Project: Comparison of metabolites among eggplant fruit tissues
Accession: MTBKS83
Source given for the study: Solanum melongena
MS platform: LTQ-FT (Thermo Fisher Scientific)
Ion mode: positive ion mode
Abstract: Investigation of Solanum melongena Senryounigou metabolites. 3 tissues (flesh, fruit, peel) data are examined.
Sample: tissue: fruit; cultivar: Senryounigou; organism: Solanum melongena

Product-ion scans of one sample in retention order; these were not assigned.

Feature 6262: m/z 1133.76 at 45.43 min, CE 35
strong (>30%): 1101.48 1102.51
weak (<5%): 665.45 892.62 1043.33 1044.45 1083.55

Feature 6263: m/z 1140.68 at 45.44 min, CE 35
strong (>30%): 1081.62 1082.65 1121.68
medium (5-30%): 1083.65 1122.70 1123.74
weak (<5%): 879.64 880.51 914.48 1010.51 1011.65 1053.67 1054.72 1056.24 1084.66 1111.67 1112.62 1124.66

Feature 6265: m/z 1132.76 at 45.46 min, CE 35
strong (>30%): 1101.47
weak (<5%): 665.43 892.50 1043.51 1083.74 1102.30

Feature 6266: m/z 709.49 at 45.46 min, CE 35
strong (>30%): 595.54 596.58 597.58
medium (5-30%): 598.52
weak (<5%): 243.28 315.39 317.42 335.56 337.51 522.54 540.57 579.61 613.55 631.57 690.52

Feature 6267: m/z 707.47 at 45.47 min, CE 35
strong (>30%): 595.50
medium (5-30%): 596.58
weak (<5%): 317.31 379.37 521.29 544.36 577.53 613.76 614.77 688.49 689.55

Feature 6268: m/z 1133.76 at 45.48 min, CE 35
strong (>30%): 1101.51 1102.53
weak (<5%): 665.48 893.52 1043.58 1044.63 1103.48

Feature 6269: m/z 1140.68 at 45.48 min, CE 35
strong (>30%): 1081.61 1082.62 1121.64
medium (5-30%): 1083.59 1084.68 1122.72 1123.75
weak (<5%): 879.54 914.71 915.68 1010.59 1011.71 1053.60 1054.89 1077.62 1111.81 1112.59 1124.71

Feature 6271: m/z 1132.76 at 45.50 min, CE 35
strong (>30%): 1101.41
medium (5-30%): 1102.41
weak (<5%): 665.35 892.31 1043.57 1083.71

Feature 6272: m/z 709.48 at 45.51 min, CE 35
strong (>30%): 595.47 596.54 597.54
medium (5-30%): 598.61
weak (<5%): 261.23 317.37 337.38 338.32 345.70 459.42 539.62 541.75 578.65 579.73 610.47 613.61 614.70 689.54

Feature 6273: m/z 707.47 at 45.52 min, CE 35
strong (>30%): 595.45
medium (5-30%): 596.54
weak (<5%): 261.24 315.24 317.27 521.68 539.50 543.59 564.19 577.70 578.55 611.20 688.62 689.66

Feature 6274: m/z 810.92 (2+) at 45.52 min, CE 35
strong (>30%): 679.87 736.65
medium (5-30%): 666.11 680.52 722.68 727.72 737.52 788.64 793.21 1065.48 1164.61 1165.63 1221.64
weak (<5%): 681.47 787.77 1066.57 1166.65 1222.74

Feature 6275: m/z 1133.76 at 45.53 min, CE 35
strong (>30%): 1101.42 1102.44
weak (<5%): 665.41 666.55 1043.40 1044.48 1083.65
